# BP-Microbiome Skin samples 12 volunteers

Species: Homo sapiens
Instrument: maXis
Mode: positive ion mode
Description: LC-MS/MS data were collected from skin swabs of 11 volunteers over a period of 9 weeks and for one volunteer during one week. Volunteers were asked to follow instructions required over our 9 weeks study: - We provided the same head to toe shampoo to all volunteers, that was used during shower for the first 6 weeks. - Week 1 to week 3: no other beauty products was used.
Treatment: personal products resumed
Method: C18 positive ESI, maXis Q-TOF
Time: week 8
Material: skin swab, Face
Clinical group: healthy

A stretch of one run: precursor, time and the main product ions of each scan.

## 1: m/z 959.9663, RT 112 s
mz|rel. int.
312.147|460
500.138|407
586.305|530
605.096|433
612.064|477
671.293|389
760.102|601
793.062|521
957.992|681
959.975|999

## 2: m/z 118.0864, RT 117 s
mz|rel. int.
80.915|14
118.086|999

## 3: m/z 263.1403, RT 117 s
mz|rel. int.
132.077|444
133.063|359
140.081|353
191.062|385
193.123|379
198.136|366
223.098|385
228.162|424
244.980|385
263.142|999

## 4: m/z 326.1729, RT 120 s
mz|rel. int.
95.090|342
96.062|274
110.070|303
178.060|303
219.107|354
265.151|274
269.028|297
281.181|388
290.077|297
326.169|999

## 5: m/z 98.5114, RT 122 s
mz|rel. int.
98.510|999
99.001|234

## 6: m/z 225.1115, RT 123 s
mz|rel. int.
149.092|282
158.966|427
159.963|351
167.062|303
181.049|475
191.136|317
196.129|303
206.114|351
209.142|262
225.111|999

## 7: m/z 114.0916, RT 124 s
mz|rel. int.
85.062|278
114.091|999

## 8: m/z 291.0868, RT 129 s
mz|rel. int.
86.096|219
123.042|615
125.060|215
139.039|999
153.096|239
157.052|256
160.062|417
165.054|272
208.065|239
226.113|244

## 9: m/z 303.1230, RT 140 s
mz|rel. int.
113.062|255
122.033|197
137.060|999
137.081|213
144.119|210
171.113|298
267.163|301
272.068|210
285.060|223
288.856|204

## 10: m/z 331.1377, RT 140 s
mz|rel. int.
86.098|160
118.091|134
128.888|164
129.106|136
137.061|396
149.061|459
167.070|457
197.116|154
215.780|128
331.139|999

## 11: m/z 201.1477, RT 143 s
mz|rel. int.
86.098|492
89.941|426
95.046|426
132.111|580
155.943|478
156.070|397
158.964|397
180.013|507
183.134|771
201.146|999

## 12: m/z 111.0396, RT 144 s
mz|rel. int.
77.997|951
87.004|999
97.005|902
98.918|161
99.080|338
108.019|902

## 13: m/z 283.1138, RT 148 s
mz|rel. int.
96.054|217
97.064|248
153.089|267
249.148|244
260.020|248
265.142|252
267.120|228
267.179|232
281.154|213
283.114|999

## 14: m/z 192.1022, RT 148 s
mz|rel. int.
91.040|496
110.072|245
111.105|449
125.904|41
150.098|306
155.066|279
156.075|394
163.007|340
182.153|326
192.100|999

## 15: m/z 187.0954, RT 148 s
mz|rel. int.
93.069|311
123.084|999
131.974|363
141.090|363
151.076|707
153.091|396
156.067|500
169.083|318
169.127|272
181.981|318

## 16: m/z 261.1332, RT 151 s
mz|rel. int.
119.840|376
123.081|999
187.099|567
207.141|413
220.103|438
222.081|413
227.166|376
240.029|419
244.152|444
254.102|370

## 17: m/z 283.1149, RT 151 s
mz|rel. int.
103.037|100
113.060|92
137.027|118
153.089|105
183.098|93
199.010|97
239.146|97
255.110|97
269.168|115
283.116|999

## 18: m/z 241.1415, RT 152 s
mz|rel. int.
99.046|448
125.096|404
141.090|419
149.093|852
165.087|411
165.133|521
174.968|411
181.129|419
207.138|999
222.122|566

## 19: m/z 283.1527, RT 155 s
mz|rel. int.
99.054|340
109.028|380
111.078|390
154.853|380
173.140|426
205.082|330
208.137|335
252.093|375
264.078|335
283.152|999

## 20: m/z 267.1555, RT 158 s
mz|rel. int.
119.058|338
124.113|316
140.147|316
186.056|521
220.077|309
232.122|433
245.060|485
251.034|323
253.120|323
267.159|999

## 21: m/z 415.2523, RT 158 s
mz|rel. int.
89.061|532
109.042|540
133.092|893
135.050|590
159.064|598
176.119|508
216.123|500
250.071|516
307.190|508
415.258|999

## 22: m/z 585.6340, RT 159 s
mz|rel. int.
106.047|628
155.068|656
195.101|752
231.105|694
265.191|637
271.097|628
364.024|599
427.284|590
540.317|637
585.630|999

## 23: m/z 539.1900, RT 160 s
mz|rel. int.
127.038|360
151.076|317
201.119|328
227.095|382
253.146|410
265.069|349
295.120|360
299.098|410
348.168|328
539.192|999

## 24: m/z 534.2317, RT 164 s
mz|rel. int.
137.062|999
138.149|358
164.929|343
199.148|368
254.100|333
271.100|434
297.119|338
309.130|570
316.128|348
441.169|419

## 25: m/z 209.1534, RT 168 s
mz|rel. int.
94.073|468
99.082|468
120.080|558
125.094|873
139.116|513
153.094|999
167.104|495
191.145|468
193.123|459
197.094|522

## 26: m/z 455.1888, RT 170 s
mz|rel. int.
108.986|83
123.050|97
129.103|106
142.816|82
204.102|75
209.090|79
227.090|71
239.090|999
239.130|107
240.092|131

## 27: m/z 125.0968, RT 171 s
mz|rel. int.
91.057|579
125.094|999

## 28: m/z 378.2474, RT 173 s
mz|rel. int.
159.082|503
174.017|545
224.156|636
229.160|479
240.085|487
251.195|520
324.217|999
333.133|537
343.201|784
359.114|586

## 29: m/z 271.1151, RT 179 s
mz|rel. int.
105.071|262
119.071|249
158.118|301
167.109|275
237.155|319
239.076|257
243.237|305
246.972|275
253.101|257
271.112|999

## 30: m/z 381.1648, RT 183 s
mz|rel. int.
97.080|256
111.080|256
121.046|245
167.070|307
256.162|282
318.139|249
327.158|516
345.141|370
363.153|490
381.162|999

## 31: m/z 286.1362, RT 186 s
mz|rel. int.
122.101|435
139.137|428
140.112|516
143.076|489
159.112|435
189.130|455
209.115|686
214.041|469
249.157|462
286.134|999

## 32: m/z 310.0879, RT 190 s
mz|rel. int.
95.086|649
123.114|710
183.107|700
185.011|834
253.092|834
263.108|824
264.217|824
282.048|710
283.231|824
291.103|999

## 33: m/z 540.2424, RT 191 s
mz|rel. int.
163.091|281
177.088|687
181.048|749
221.118|999
287.126|355
331.154|492
351.112|281
351.175|324
353.151|351
354.160|300

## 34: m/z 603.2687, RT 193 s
mz|rel. int.
190.061|207
227.058|205
245.072|242
246.068|174
263.081|335
281.092|181
415.164|999
416.165|341
417.141|170
433.181|242

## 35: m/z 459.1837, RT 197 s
mz|rel. int.
111.048|144
181.055|128
195.145|124
197.086|126
197.116|121
219.099|140
373.791|165
441.169|149
457.195|124
459.184|999

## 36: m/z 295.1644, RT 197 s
mz|rel. int.
155.110|491
160.059|466
205.094|533
211.133|491
220.145|475
265.188|533
277.159|491
279.134|999
282.138|466
293.228|558

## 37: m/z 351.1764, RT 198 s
mz|rel. int.
121.034|383
151.098|341
153.094|335
229.052|389
234.165|515
247.072|323
267.179|347
273.158|329
333.173|335
351.175|999

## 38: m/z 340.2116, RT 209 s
mz|rel. int.
99.046|476
163.078|500
181.087|453
208.056|515
219.178|622
229.154|569
243.194|500
265.194|461
322.206|999
323.207|561

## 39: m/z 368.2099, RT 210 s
mz|rel. int.
95.961|389
147.120|465
160.132|423
165.090|437
227.130|395
258.184|430
275.137|465
276.156|513
366.208|395
368.214|999

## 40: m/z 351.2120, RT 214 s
mz|rel. int.
117.056|503
124.084|377
181.079|463
250.943|364
289.197|377
315.146|734
315.185|377
333.153|675
333.211|364
351.215|999

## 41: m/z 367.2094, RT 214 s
mz|rel. int.
114.066|508
151.113|483
165.131|516
168.069|508
175.096|524
330.175|644
335.233|604
337.081|572
365.136|491
365.203|999

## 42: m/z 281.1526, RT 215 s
mz|rel. int.
99.042|818
109.063|818
123.083|999
175.073|805
175.162|707
176.087|749
182.105|832
198.066|957
250.096|999
265.145|846

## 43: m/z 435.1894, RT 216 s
mz|rel. int.
121.042|418
122.051|300
133.063|296
151.074|366
235.101|272
238.108|296
380.217|280
417.146|333
417.184|366
435.193|999

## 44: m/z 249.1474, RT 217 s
mz|rel. int.
95.049|388
96.052|448
171.116|413
173.134|620
187.112|482
227.020|405
232.146|310
249.150|999

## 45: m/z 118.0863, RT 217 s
mz|rel. int.
98.955|143
118.084|999

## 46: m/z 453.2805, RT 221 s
mz|rel. int.
109.071|284
217.108|262
269.129|343
327.177|258
420.298|271
424.854|271
433.261|318
451.229|931
451.254|508
453.286|999

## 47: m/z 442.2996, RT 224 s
mz|rel. int.
99.082|590
121.097|562
145.087|571
175.139|676
207.107|647
211.119|619
221.181|533
225.125|542
271.050|599
442.302|999

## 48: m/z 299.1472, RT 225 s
mz|rel. int.
153.069|186
171.100|180
177.109|189
187.080|162
211.073|289
223.137|189
263.155|183
265.152|168
283.170|165
299.147|999

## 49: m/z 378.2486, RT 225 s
mz|rel. int.
131.089|632
173.133|632
181.089|643
193.087|632
223.137|653
311.063|643
319.186|713
324.201|683
343.212|908
359.212|999

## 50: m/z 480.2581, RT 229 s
mz|rel. int.
107.051|797
109.102|383
124.086|429
180.091|353
189.130|726
207.100|394
283.170|999
284.172|767
301.178|444
308.173|540

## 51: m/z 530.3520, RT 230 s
mz|rel. int.
174.125|682
231.060|615
257.188|701
264.014|759
266.069|749
339.084|653
459.293|739
492.326|778
524.852|778
530.356|999

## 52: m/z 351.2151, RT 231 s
mz|rel. int.
108.019|117
163.116|151
191.167|123
233.141|117
237.894|123
260.136|121
276.176|119
285.964|136
305.159|132
351.212|999

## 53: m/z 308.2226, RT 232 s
mz|rel. int.
81.075|369
97.042|310
111.076|320
133.086|320
154.122|315
205.199|391
244.174|483
273.182|440
293.210|364
308.226|999

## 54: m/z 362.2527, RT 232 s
mz|rel. int.
121.104|607
141.087|503
159.104|512
161.094|551
163.075|999
167.115|536
181.051|663
221.160|543
296.220|503
307.201|551

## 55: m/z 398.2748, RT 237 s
mz|rel. int.
103.076|389
117.090|561
137.058|413
147.101|703
153.119|389
183.139|475
337.165|530
338.239|401
365.206|450
398.278|999

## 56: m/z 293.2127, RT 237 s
mz|rel. int.
104.074|517
160.076|732
162.100|474
171.118|491
192.072|491
209.125|999
215.138|474
250.944|517
259.170|517
276.270|500

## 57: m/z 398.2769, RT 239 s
mz|rel. int.
97.068|345
103.074|589
147.103|784
151.037|340
175.099|330
337.289|360
347.267|320
361.190|350
365.223|365
398.278|999

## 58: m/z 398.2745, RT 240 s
mz|rel. int.
121.102|451
153.089|458
177.096|516
189.111|393
293.207|425
308.948|393
365.219|503
377.787|412
396.248|425
398.275|999

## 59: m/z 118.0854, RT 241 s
mz|rel. int.
116.963|223
117.967|188
118.086|999
118.110|226

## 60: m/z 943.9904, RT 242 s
mz|rel. int.
208.068|577
226.065|560
256.070|663
263.110|491
297.169|517
398.158|500
575.171|508
604.641|551
882.409|663
943.986|999

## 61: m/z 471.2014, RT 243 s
mz|rel. int.
91.053|424
100.080|352
147.084|300
161.057|291
209.145|296
277.118|300
309.151|999
309.211|334
310.161|510
436.235|313

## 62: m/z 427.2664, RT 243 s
mz|rel. int.
105.070|446
121.062|426
125.098|433
127.078|806
237.100|453
332.140|453
357.236|446
375.780|440
377.244|486
427.268|999

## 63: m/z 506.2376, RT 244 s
mz|rel. int.
133.065|345
153.089|377
279.972|356
309.145|999
310.147|513
339.114|513
363.258|413
426.163|356
498.667|392
504.294|408

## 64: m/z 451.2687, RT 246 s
mz|rel. int.
115.077|439
122.062|477
123.078|356
127.074|363
189.092|465
191.070|395
432.256|369
434.265|395
437.261|541
451.264|999

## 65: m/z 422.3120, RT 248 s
mz|rel. int.
149.133|702
155.107|750
165.128|726
229.100|738
229.161|845
308.208|821
348.112|881
370.152|750
385.109|726
420.257|999

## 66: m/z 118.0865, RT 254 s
mz|rel. int.
102.906|51
118.087|999

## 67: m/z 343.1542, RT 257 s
mz|rel. int.
97.062|490
100.070|545
133.066|518
163.075|581
164.088|618
165.113|518
185.132|490
250.150|527
307.191|999
307.218|509

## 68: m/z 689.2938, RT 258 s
mz|rel. int.
99.084|169
131.053|157
175.112|169
210.095|200
265.181|164
346.260|157
375.253|157
672.484|234
687.350|229
689.298|999

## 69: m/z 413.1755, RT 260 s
mz|rel. int.
135.082|258
147.116|258
193.062|262
220.109|266
333.184|274
359.220|342
377.231|290
379.254|483
387.144|286
413.178|999

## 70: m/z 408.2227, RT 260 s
mz|rel. int.
122.042|551
135.117|519
157.090|999
166.090|559
173.083|655
223.101|512
237.161|671
265.178|703
371.270|527
391.209|527

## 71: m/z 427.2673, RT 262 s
mz|rel. int.
139.048|439
199.064|999
224.109|425
275.193|425
329.131|418
359.268|517
373.249|475
393.219|595
425.208|425
427.261|687

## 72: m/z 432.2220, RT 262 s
mz|rel. int.
135.114|758
167.075|812
175.118|801
207.103|999
235.133|714
245.135|933
289.150|823
295.156|823
378.274|714
430.272|834

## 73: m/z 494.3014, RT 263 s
mz|rel. int.
106.018|814
113.098|801
123.112|851
144.076|863
157.092|789
223.059|740
227.134|999
263.150|900
456.163|752
486.732|863

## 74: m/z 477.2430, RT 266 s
mz|rel. int.
101.058|400
125.100|268
155.070|331
157.086|539
171.116|285
261.109|999
261.138|414
262.110|372
475.266|299
477.242|303

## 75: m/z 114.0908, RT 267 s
mz|rel. int.
99.304|229
114.090|999

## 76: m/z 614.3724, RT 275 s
mz|rel. int.
127.038|178
145.048|137
163.060|452
219.209|180
237.223|302
255.231|999
256.234|371
273.243|310
435.298|204
614.368|230

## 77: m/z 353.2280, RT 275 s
mz|rel. int.
109.096|791
133.084|666
191.103|999
191.139|846
224.162|666
277.330|915
289.187|763
296.248|985
306.166|693
351.211|971

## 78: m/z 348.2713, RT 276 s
mz|rel. int.
89.072|518
109.096|473
133.125|496
151.099|473
155.109|999
189.114|473
211.130|466
243.169|473
275.200|466
293.217|676

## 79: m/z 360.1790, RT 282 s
mz|rel. int.
76.874|395
109.067|414
149.058|363
163.078|999
170.124|375
177.125|388
185.081|401
213.157|395
253.076|363
309.204|369

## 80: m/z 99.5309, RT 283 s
mz|rel. int.
80.991|916
88.019|999
96.015|633

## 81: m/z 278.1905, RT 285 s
mz|rel. int.
95.084|593
123.081|581
141.090|627
151.113|662
163.076|999
181.047|685
191.085|569
191.150|558
260.845|558
263.949|546

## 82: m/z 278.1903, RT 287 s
mz|rel. int.
77.003|999
103.057|741
131.057|999
171.138|858
189.059|905
204.100|681
205.107|799
233.140|788
236.104|670
243.150|681

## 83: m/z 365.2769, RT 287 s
mz|rel. int.
121.043|350
126.055|303
156.045|294
205.202|327
214.128|308
215.124|308
307.271|425
334.117|290
346.253|318
365.273|999

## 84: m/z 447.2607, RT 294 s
mz|rel. int.
95.088|672
173.134|999
174.076|636
211.090|536
233.077|590
287.695|599
301.243|599
383.208|618
413.253|545
429.227|563

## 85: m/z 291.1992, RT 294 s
mz|rel. int.
99.048|360
165.136|460
207.172|373
227.094|353
245.187|413
254.247|653
273.190|999
274.179|400
275.179|366
291.200|506

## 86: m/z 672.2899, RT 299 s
mz|rel. int.
123.147|200
251.844|197
263.142|191
299.156|219
316.285|274
326.257|213
359.215|234
363.148|197
367.678|194
672.286|999

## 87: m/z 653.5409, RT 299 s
mz|rel. int.
155.100|215
223.145|228
250.150|261
313.138|225
338.267|999
373.145|208
379.222|238
449.222|248
458.778|241
598.629|221

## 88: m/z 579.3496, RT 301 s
mz|rel. int.
89.059|503
159.112|456
223.068|442
341.196|449
366.988|490
463.277|490
469.299|550
543.311|476
577.328|550
579.350|999

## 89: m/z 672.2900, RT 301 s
mz|rel. int.
89.061|804
107.060|755
151.108|731
193.120|925
285.121|694
330.215|755
427.078|804
613.265|706
669.343|999
672.299|853

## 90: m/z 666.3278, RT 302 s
mz|rel. int.
185.132|412
199.108|428
217.105|650
419.105|484
441.165|420
485.298|428
570.409|468
629.349|769
636.706|547
649.315|999

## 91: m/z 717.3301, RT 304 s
mz|rel. int.
139.078|258
157.125|286
159.117|270
223.092|254
231.063|254
240.165|234
337.962|302
353.205|234
517.233|250
717.325|999

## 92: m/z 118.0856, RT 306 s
mz|rel. int.
100.022|143
118.086|999

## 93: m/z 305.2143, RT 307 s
mz|rel. int.
96.087|441
109.104|507
125.096|427
202.084|441
220.071|492
226.104|543
286.276|579
287.201|999
287.273|441
305.216|868

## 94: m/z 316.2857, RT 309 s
mz|rel. int.
92.035|269
93.069|273
129.058|292
150.064|306
189.113|462
211.073|264
243.215|283
283.182|302
299.222|302
316.289|999

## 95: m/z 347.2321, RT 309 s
mz|rel. int.
129.055|690
144.007|666
149.094|892
162.105|678
169.119|999
169.999|642
295.232|690
300.127|796
307.242|785
325.123|821

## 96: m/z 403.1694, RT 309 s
mz|rel. int.
139.045|674
139.071|699
143.104|712
197.155|749
199.080|762
203.128|637
287.162|724
295.229|699
393.168|899
403.169|999

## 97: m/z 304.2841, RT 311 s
mz|rel. int.
113.058|451
143.104|403
183.139|580
195.167|516
231.172|475
236.978|411
240.270|516
259.213|524
269.184|540
304.288|999

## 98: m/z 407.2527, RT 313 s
mz|rel. int.
115.036|194
121.038|194
137.134|181
139.050|211
151.101|188
161.033|248
287.928|188
389.238|372
405.226|255
407.255|999

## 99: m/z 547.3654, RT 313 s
mz|rel. int.
95.047|440
109.104|490
133.098|415
175.144|383
243.144|390
247.212|408
291.124|377
437.698|440
472.306|383
547.358|999

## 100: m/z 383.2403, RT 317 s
mz|rel. int.
132.090|207
163.111|184
211.206|256
219.046|226
272.095|379
333.242|249
351.216|210
362.955|241
381.262|957
383.243|999

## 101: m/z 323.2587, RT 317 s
mz|rel. int.
83.989|606
110.062|490
113.060|714
155.113|714
210.054|518
211.168|544
277.211|749
280.108|508
305.902|526
307.237|999

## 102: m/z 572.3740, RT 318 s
mz|rel. int.
123.083|672
125.094|682
143.121|672
176.079|768
203.764|759
227.949|663
288.238|720
332.129|739
519.338|999
535.324|797

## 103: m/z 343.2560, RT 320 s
mz|rel. int.
107.090|315
123.121|330
129.065|291
130.049|849
147.074|582
173.115|296
179.179|301
197.194|310
323.080|330
343.253|999

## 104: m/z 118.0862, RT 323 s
mz|rel. int.
83.876|183
118.087|999

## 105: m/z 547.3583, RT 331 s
mz|rel. int.
101.060|328
189.118|339
191.125|328
205.020|355
233.022|317
328.970|317
431.262|339
544.323|349
545.333|377
547.364|999

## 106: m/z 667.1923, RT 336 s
mz|rel. int.
141.059|267
149.067|281
173.093|272
294.226|281
323.223|305
328.188|281
350.258|263
353.080|999
355.083|610
380.248|291

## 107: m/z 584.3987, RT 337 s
mz|rel. int.
147.130|347
163.116|309
169.091|338
189.086|295
219.096|342
221.187|304
284.190|999
332.328|361
337.103|319
469.153|285

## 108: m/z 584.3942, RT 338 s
mz|rel. int.
133.077|579
261.156|535
264.728|727
282.273|491
284.189|999
321.171|491
323.999|500
361.211|570
521.306|535
549.342|999

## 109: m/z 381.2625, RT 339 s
mz|rel. int.
99.046|629
154.934|999
217.196|641
249.151|752
263.155|814
268.119|789
278.981|703
311.133|653
349.215|826
365.299|728

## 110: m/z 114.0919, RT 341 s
mz|rel. int.
113.903|172
114.062|215
114.093|999

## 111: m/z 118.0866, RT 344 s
mz|rel. int.
84.991|162
118.085|999

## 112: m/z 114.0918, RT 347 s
mz|rel. int.
96.083|227
114.092|999

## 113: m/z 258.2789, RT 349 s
mz|rel. int.
101.023|112
123.050|130
158.168|148
161.132|127
201.074|109
227.119|148
240.262|139
240.911|141
255.168|184
258.282|999

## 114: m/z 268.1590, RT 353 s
mz|rel. int.
111.120|662
113.094|624
131.126|612
133.095|612
135.114|712
147.115|612
167.024|687
177.054|699
251.204|824
268.160|999

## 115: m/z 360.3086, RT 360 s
mz|rel. int.
105.032|460
125.094|362
163.076|999
168.113|545
195.109|380
217.144|355
253.218|405
291.161|355
320.189|362
360.308|545

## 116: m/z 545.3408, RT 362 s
mz|rel. int.
87.043|650
121.097|638
175.113|999
189.089|770
189.111|782
225.904|650
277.149|686
409.210|662
543.325|987
543.473|662

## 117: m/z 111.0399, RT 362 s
mz|rel. int.
74.974|879
87.004|879
100.032|999

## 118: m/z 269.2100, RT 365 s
mz|rel. int.
95.084|331
168.205|331
205.165|331
205.222|350
217.193|293
223.204|407
230.046|286
232.215|388
251.198|312
269.208|999
